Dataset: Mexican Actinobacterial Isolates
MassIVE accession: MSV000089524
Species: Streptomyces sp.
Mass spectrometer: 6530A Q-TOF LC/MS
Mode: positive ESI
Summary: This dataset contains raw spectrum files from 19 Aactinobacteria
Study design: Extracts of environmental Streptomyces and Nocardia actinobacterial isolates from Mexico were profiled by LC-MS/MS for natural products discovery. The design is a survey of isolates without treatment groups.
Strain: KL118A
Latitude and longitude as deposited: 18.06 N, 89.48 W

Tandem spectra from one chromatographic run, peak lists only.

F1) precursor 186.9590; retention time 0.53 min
96.9597 53
97.9668 9
100.9280 100
101.9103 5
101.9345 57

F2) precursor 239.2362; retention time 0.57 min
85.9417 3
89.0618 33
123.0014 27
143.0593 100
152.8952 15
223.0512 17

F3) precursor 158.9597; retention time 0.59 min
78.9955 13
96.9605 32
97.9663 100
102.0941 68
117.0889 37

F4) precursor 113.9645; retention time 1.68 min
67.9310 100
72.9358 94
73.0454 68
73.9297 52

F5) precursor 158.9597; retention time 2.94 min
79.0099 5
83.0598 40
96.9646 79
97.9646 100
100.9397 5
108.9644 42

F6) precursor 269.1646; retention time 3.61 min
77.0340 71
85.0455 11
105.0667 100
122.0956 68

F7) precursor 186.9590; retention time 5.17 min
81.0717 6
96.9612 100
100.9325 22
168.9511 13

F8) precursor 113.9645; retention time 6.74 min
72.9357 40
73.0629 100

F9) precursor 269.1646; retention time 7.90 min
105.0677 100
105.1539 5
105.5128 7
105.5364 4
148.0736 16
196.0034 26

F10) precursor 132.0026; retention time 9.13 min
72.9388 100
76.0247 13
101.9509 10
113.9615 34
114.0948 7
114.8746 5

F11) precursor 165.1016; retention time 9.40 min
84.9625 8
96.9622 33
105.0673 100
147.0664 4

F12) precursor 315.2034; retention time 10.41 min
62.0572 10
63.0481 15
71.0875 32
123.1109 24
145.0509 7
202.1031 4
246.1559 6
278.9053 100

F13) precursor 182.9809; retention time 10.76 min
93.9733 15
96.9308 19
97.9689 100

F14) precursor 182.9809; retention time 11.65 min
55.1877 4
56.9420 48
96.9361 52
97.9702 100

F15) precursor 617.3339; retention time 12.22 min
105.0680 87
122.0998 5
130.0582 24
148.0699 100
149.0800 81
448.5258 6

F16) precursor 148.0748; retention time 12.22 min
67.6382 13
129.7296 12
130.0668 100
130.3702 12

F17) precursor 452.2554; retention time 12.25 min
105.0694 100
148.0739 34
209.0918 7
343.9841 24

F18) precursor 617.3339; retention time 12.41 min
77.0364 8
79.0508 6
103.0527 7
105.0699 87
129.8971 3
130.0631 38
148.0753 100
269.1522 2
543.0347 3

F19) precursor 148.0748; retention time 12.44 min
79.0547 9
103.0551 2
105.0675 30
130.0646 11
148.0731 100

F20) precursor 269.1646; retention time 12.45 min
105.0672 87
122.1666 5
122.2043 23
130.0607 100

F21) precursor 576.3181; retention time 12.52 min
79.0542 90
105.0679 100
148.0789 82
177.0894 31
205.1234 50
246.1578 61
253.8860 10
317.1874 71

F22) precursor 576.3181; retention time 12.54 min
97.0725 49
105.0685 100
148.0731 42
182.8342 8
205.1237 44
246.1638 79
281.0172 11
453.9306 25
556.2183 25

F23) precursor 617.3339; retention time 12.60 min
79.0523 3
103.0524 4
105.0685 100
122.0956 8
130.0656 20
148.0747 100
269.1591 3

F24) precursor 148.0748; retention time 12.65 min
88.9280 25
105.7897 3
130.0623 51
148.0762 100

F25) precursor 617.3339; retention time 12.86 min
103.0521 40
105.0694 100
110.0678 15
122.0880 6
122.1122 3
124.0729 7
130.0650 41
148.0752 16
186.0893 4

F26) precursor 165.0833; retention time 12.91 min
105.0687 100
106.0749 12
132.8871 5
147.0418 15

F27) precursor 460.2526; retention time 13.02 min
62.0599 7
102.0898 100
139.1597 3
145.0498 23

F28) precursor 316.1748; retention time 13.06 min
85.0277 47
99.0424 55
107.0828 29
135.0799 100
299.1335 10

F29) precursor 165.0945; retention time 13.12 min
60.0441 5
105.0687 100
106.0711 26

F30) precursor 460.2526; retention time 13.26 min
84.0764 22
102.0898 100
123.1096 17
145.0483 5
393.0349 10

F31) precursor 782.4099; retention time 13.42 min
52.0303 43
105.0693 69
130.0786 8
132.0142 5
148.0718 100

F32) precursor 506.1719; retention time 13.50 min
61.0086 70
77.0345 10
88.0218 73
99.0525 20
115.0148 7
130.0235 8
142.0874 39
148.0703 6
149.1570 13
159.0613 35
166.0839 14
175.0479 34
183.0365 26
208.0734 39
225.0983 11
261.1293 100
261.3271 8
408.1882 27

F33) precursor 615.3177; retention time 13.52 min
91.0527 11
93.0658 28
105.0707 100
121.0588 66
122.0993 16
148.0707 32
164.0714 19
220.2563 5
267.1072 38
338.1260 19

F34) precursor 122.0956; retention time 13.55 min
62.9298 10
63.8462 10
105.0689 100

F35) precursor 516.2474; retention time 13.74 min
59.0602 47
186.0893 6
188.0773 33
202.0770 7
348.9664 7
351.1696 21
351.2210 7
437.9910 9
516.2501 100

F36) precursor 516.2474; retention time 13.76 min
186.0829 46
202.0786 9
203.0914 45
275.1278 15
279.1367 8
319.1419 7
335.1122 21
336.7357 7
351.1681 100
351.6926 3
413.1585 15
414.7980 3

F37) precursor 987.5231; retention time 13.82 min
77.0383 12
91.0456 3
105.0694 61
108.1364 4
122.1001 17
130.0644 9
148.0761 100
164.1053 30
196.2109 5

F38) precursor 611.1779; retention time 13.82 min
105.0700 100
106.1364 12
148.0723 39
149.8556 9
177.0055 11
194.9381 5
220.0134 19

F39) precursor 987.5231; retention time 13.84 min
105.0652 23
119.0459 5
122.0944 26
130.0610 6
148.0756 100
148.8130 4
164.1037 24

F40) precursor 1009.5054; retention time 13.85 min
52.9257 8
148.0715 3
186.0822 30
188.0164 16
236.0399 3
291.1388 8
335.1333 15
351.1761 5
352.6536 3
413.1819 3
416.1717 6
516.2454 100
516.5614 2
516.9067 3
517.1218 2
518.7612 10

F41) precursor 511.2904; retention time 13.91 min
105.0679 23
122.0928 24
130.0603 8
148.0748 100
164.1057 17
252.1350 6

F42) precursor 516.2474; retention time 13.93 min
186.0932 45
198.0919 16
275.2818 12
292.1232 3
335.1354 100
335.3660 3
351.1675 93
351.2411 6
352.0080 4
352.1185 3
352.2615 4
413.1745 31
511.4664 5
516.2460 83

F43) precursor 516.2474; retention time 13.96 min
111.0407 48
186.0867 10
202.0801 18
333.1490 4
335.1352 81
335.2958 3
351.1682 100
352.0460 5
413.1752 14
516.2538 27

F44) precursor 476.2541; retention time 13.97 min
105.0691 14
122.0937 11
130.0623 15
148.0727 100
174.0560 4
268.1623 20

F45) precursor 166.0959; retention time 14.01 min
105.0726 100
106.0674 7
107.0770 25
148.0831 15

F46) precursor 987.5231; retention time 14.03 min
105.0696 43
122.0949 20
130.0636 12
148.0744 100
164.1068 11
252.1290 3

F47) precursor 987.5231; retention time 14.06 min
105.0680 67
122.0959 15
130.0635 18
148.0756 100
164.1083 21

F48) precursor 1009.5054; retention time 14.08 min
122.0876 8
149.0768 18
186.0882 53
335.1428 67
351.1747 13
352.1573 7
353.3249 2
413.1573 5
516.2457 100
516.4591 6
516.9168 10
517.2562 12
517.5025 5
518.8441 4

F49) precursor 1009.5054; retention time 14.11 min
206.0441 5
335.1344 24
335.8398 2
336.1636 5
336.3376 3
351.1708 22
395.1919 6
500.3317 3
515.1383 3
516.2482 100
516.7032 2
516.7917 3
518.1083 7

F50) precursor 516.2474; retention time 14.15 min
186.0854 8
187.9693 9
199.0920 61
208.0675 5
213.1340 8
248.9114 8
309.1740 70
333.1339 32
335.1385 100
351.1656 94
351.6700 15
359.7773 28
367.1551 37
413.1788 72
512.4133 8

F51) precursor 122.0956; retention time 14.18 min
79.0542 19
105.0653 100

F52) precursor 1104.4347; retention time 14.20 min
218.0173 4
219.9994 100
221.9384 9
235.0244 15
262.0138 24
280.0311 32
296.9726 13
311.0616 20
374.8983 10
399.6761 9

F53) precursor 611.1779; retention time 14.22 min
103.0550 54
105.0714 18
118.0844 26
148.0718 50
159.9947 28
177.0204 31
202.9975 27
220.0186 100
262.0274 32

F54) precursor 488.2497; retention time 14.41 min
70.0639 89
74.0210 25
101.0678 98
148.0768 21
180.9939 7
209.0907 30
213.1228 100
213.8795 4
214.1325 5

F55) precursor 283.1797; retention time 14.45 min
89.0582 11
97.1115 7
105.0685 82
120.0781 39
133.0899 8
224.1394 100

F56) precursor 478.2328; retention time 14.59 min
86.0921 8
105.0681 33
105.6883 4
148.0779 100

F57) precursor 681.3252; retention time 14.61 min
105.8608 18
186.0980 10
333.9015 7
335.1386 96
351.1683 100
379.0218 27
413.1730 27
477.1970 57
500.2200 36
500.2987 16
516.2360 48
565.0732 7
578.2380 4
681.3308 85

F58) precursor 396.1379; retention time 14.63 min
184.0994 24
222.0887 18
254.0866 14
290.9046 18
291.0782 100
300.1642 6
309.0870 17
327.0861 7
353.6714 4
377.1101 29

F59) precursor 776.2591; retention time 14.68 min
105.0637 100
119.0495 51
148.0666 58
175.0041 12
218.0256 32
219.0286 25
219.9983 57
233.9698 35
268.2968 10

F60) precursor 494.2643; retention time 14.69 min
77.0377 9
105.0683 100
121.0617 20
122.0657 16
122.0915 18
140.0730 20
147.0473 11
148.0735 40
164.1066 29
165.0528 7
166.0745 17
182.1139 2
270.1499 4
487.8897 6

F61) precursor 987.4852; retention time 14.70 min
103.0492 4
105.0693 55
147.9623 5
148.0730 100
148.8519 13
210.0823 3
281.0503 12
655.5532 19

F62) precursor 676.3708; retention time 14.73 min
103.0493 4
105.0689 26
129.9512 2
130.0615 31
131.0459 10
148.0756 100
164.8347 3

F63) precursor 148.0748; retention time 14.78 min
72.9346 10
103.0523 28
105.0672 68
130.0612 19
148.0738 100

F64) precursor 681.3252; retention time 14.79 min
105.0677 22
186.0659 9
188.0602 19
206.0468 4
217.1069 2
230.0639 2
335.1316 65
351.1699 100
413.1961 14
413.2598 3
500.2122 18
516.2427 21
554.6468 3
578.2426 4

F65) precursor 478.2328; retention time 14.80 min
103.0546 35
105.0687 100
130.0585 30
147.1086 15
148.0725 53

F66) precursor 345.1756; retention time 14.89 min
105.0668 100
122.0956 64
147.1105 40
164.1025 22
165.0874 62

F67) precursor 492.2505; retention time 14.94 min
70.0619 5
103.0529 20
104.9398 4
105.0700 100
121.0667 7
122.0962 63
147.0525 2
148.0684 6
164.1013 35
190.0463 6
311.1210 16

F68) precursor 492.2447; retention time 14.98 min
79.0542 27
105.0685 100
121.0627 28
122.0946 50
146.0570 11
147.0522 11
164.1082 22

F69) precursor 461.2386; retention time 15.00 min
70.0641 100
74.0607 4
116.0669 24
153.0956 3
171.1140 10
199.1234 2
213.1180 74
292.0316 2
338.2718 5
446.1001 21

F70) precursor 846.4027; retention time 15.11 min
212.0943 21
335.1283 52
336.1378 11
353.1329 8
474.2179 6
497.1828 12
500.2252 100
516.2216 65
578.2496 10
578.3583 6
596.2710 10
665.2941 48
667.3056 7
681.3197 50
846.4131 63

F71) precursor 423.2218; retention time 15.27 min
72.0771 100
122.0242 30
122.0621 4
129.0980 8
320.0598 39

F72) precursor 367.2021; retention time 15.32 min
77.0342 6
105.0665 25
128.1033 16
215.1146 12
227.1122 5
331.0700 9
349.1927 10
367.2001 100

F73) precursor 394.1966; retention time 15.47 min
55.0498 26
72.0787 60
118.0874 52
122.0958 100
138.0849 73
148.0577 56
233.1152 20
250.0694 53
293.7144 17

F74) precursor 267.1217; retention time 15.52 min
57.0709 100
79.0528 25
103.0195 59
224.1408 11
